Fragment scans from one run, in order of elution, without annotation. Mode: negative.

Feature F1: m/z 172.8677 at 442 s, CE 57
{"peak_mz": [128.8780, 127.8713, 154.9472], "relInt": [100, 3, 3]}

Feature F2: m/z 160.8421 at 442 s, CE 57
{"peak_mz": [160.8421, 160.8743, 160.8010], "relInt": [100, 2, 2]}

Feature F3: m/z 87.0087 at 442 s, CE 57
{"peak_mz": [87.0086, 51.2387], "relInt": [100, 43]}

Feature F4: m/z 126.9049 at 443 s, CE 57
{"peak_mz": [126.9049, 55.0593], "relInt": [100, 1]}

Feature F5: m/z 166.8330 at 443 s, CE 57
{"peak_mz": [166.8334, 73.2193, 68.5245, 53.6582, 55.3331], "relInt": [100, 21, 18, 17, 15]}

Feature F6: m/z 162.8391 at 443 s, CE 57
{"peak_mz": [105.6319, 63.7201, 58.4638, 131.9243, 75.8058, 54.9891], "relInt": [100, 98, 98, 90, 87, 79]}

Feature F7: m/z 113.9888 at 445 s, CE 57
{"peak_mz": [106.7261, 86.1384, 50.2311, 79.4966, 73.1238], "relInt": [100, 91, 89, 89, 83]}

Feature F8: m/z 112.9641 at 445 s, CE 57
{"peak_mz": [68.9957, 84.9907, 83.9945, 107.6800], "relInt": [100, 32, 26, 24]}

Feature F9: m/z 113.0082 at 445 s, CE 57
{"peak_mz": [84.9908, 68.9957, 77.9449, 103.9501], "relInt": [100, 95, 42, 35]}

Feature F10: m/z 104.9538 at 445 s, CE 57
{"peak_mz": [76.9590, 72.9925], "relInt": [100, 70]}

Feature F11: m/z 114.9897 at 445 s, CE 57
{"peak_mz": [81.7621, 93.2427], "relInt": [100, 89]}

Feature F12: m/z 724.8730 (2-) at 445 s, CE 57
{"peak_mz": [112.9856, 316.9479, 248.9606, 384.9356, 452.9215, 180.9733, 520.9104, 588.8948], "relInt": [100, 62, 45, 29, 13, 11, 7, 4]}

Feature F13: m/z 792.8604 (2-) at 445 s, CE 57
{"peak_mz": [112.9855, 316.9475, 248.9605, 384.9352, 452.9232, 520.9082, 180.9730, 588.8973, 302.7047, 656.8810, 134.7646, 312.2395, 113.0062, 109.2427, 129.1789], "relInt": [100, 43, 40, 37, 23, 11, 11, 7, 3, 3, 2, 2, 2, 2, 2]}

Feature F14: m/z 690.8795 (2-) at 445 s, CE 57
{"peak_mz": [112.9855, 316.9479, 248.9604, 384.9340, 452.9218, 180.9727, 520.9062, 361.1646, 606.2321, 651.5693, 96.6619, 189.2173, 147.5069, 205.7472], "relInt": [100, 26, 24, 17, 15, 14, 9, 4, 3, 3, 3, 3, 3, 3]}

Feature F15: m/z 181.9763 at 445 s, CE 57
{"peak_mz": [113.9893, 112.9856, 87.0484, 69.8908], "relInt": [100, 84, 39, 36]}

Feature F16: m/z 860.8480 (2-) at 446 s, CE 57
{"peak_mz": [316.9481, 452.9229, 384.9352, 248.9606, 520.9082, 180.9728, 588.8962, 656.8857, 724.8660, 792.8662, 220.3319, 953.3702, 281.1429, 147.4245, 245.2875, 287.2927, 146.5455, 215.1992], "relInt": [100, 74, 74, 60, 41, 34, 23, 16, 11, 7, 4, 4, 4, 4, 4, 4, 3, 3]}

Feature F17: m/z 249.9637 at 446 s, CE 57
{"peak_mz": [113.9888, 112.9855, 219.1441, 238.0060], "relInt": [100, 91, 5, 4]}

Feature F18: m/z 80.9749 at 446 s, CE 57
{"peak_mz": [78.2680], "relInt": [100]}

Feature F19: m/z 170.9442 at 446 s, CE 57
{"peak_mz": [102.9568, 79.8991, 87.5667, 60.5514, 83.9936, 165.5059], "relInt": [100, 17, 16, 15, 13, 12]}

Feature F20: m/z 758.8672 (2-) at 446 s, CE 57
{"peak_mz": [112.9856, 248.9602, 316.9476, 384.9344, 180.9727, 452.9244, 588.8991, 520.9110, 656.8849, 1487.3293, 867.6997, 109.8290, 155.3779, 690.8546, 391.4743, 120.9252], "relInt": [100, 33, 27, 16, 15, 11, 11, 10, 4, 3, 3, 3, 3, 3, 3, 3]}

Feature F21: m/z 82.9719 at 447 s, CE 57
{"peak_mz": [68.7591, 54.1123, 60.7314, 69.2773, 70.4709, 55.9635, 50.5834], "relInt": [100, 95, 92, 92, 83, 82, 82]}

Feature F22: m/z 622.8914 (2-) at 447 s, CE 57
{"peak_mz": [112.9855, 248.9614, 316.9468, 384.9371, 745.0353, 220.3591, 154.7090, 170.4898, 180.9725, 287.6680, 239.9852, 107.0790], "relInt": [100, 35, 25, 15, 11, 11, 10, 10, 9, 9, 9, 8]}

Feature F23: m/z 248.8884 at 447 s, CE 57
{"peak_mz": [112.9856, 180.9729], "relInt": [100, 3]}

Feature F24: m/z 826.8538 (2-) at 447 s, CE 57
{"peak_mz": [248.9606, 316.9478, 520.9108, 452.9230, 180.9733, 384.9352, 588.8956, 724.8702, 656.8878, 792.8615, 218.0680, 860.8471, 218.0884, 708.0222, 557.1771, 199.2682, 181.9750, 302.6870, 171.7569, 115.3884], "relInt": [100, 78, 56, 51, 50, 48, 44, 28, 22, 20, 13, 12, 12, 10, 9, 9, 8, 8, 8, 8]}

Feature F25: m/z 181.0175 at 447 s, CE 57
{"peak_mz": [112.9855, 84.9909], "relInt": [100, 2]}

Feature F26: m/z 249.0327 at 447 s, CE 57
{"peak_mz": [112.9855], "relInt": [100]}

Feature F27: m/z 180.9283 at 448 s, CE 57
{"peak_mz": [112.9856], "relInt": [100]}

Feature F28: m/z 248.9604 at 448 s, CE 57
{"peak_mz": [112.9856, 180.9728], "relInt": [100, 3]}

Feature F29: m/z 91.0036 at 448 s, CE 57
{"peak_mz": [73.7502], "relInt": [100]}

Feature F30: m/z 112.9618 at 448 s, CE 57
{"peak_mz": [84.9907, 61.4560], "relInt": [100, 58]}

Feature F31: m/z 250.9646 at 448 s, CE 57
{"peak_mz": [112.9855, 114.9898, 182.9753, 119.0765], "relInt": [100, 89, 7, 6]}

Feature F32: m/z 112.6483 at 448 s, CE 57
{"peak_mz": [84.9905, 68.9949, 102.0344, 106.9518], "relInt": [100, 52, 41, 38]}

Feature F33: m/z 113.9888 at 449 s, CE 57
{"peak_mz": [61.1231, 93.1585, 54.5651], "relInt": [100, 97, 91]}

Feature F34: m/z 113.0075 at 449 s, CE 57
{"peak_mz": [69.7617, 58.4623], "relInt": [100, 90]}

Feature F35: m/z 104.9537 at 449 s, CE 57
{"peak_mz": [77.8582, 87.1880, 63.6870], "relInt": [100, 92, 87]}

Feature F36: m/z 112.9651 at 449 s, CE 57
{"peak_mz": [84.9907, 68.9956, 68.9923, 105.9389], "relInt": [100, 19, 3, 3]}

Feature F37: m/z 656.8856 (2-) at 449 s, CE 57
{"peak_mz": [112.9855, 248.9605, 316.9477, 384.9352, 180.9729, 452.9222], "relInt": [100, 53, 45, 18, 10, 5]}

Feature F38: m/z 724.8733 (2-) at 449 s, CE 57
{"peak_mz": [112.9856, 316.9478, 248.9605, 384.9352, 452.9225, 180.9730, 520.9111, 588.8960], "relInt": [100, 64, 45, 34, 14, 13, 6, 3]}

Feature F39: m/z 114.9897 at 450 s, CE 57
{"peak_mz": [98.0326, 112.3859, 57.3213, 85.2277, 88.0148, 56.7663, 67.2098], "relInt": [100, 99, 94, 92, 87, 86, 85]}

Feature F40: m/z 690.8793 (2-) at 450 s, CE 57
{"peak_mz": [112.9855, 248.9605, 316.9478, 384.9359, 452.9224, 180.9732, 520.9104, 588.8986, 248.9886], "relInt": [100, 43, 38, 25, 18, 14, 12, 8, 3]}

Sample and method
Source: Homo sapiens
Acquired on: Thermo Q Exactive HF hybrid Orbitrap
Preparation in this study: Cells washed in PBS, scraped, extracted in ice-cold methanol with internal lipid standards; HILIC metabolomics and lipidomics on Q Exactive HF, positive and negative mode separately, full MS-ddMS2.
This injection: material: A549 cells; strain: A549; treatment: mock infection (DMEM only); time: 4 days; genotype: Human
Title: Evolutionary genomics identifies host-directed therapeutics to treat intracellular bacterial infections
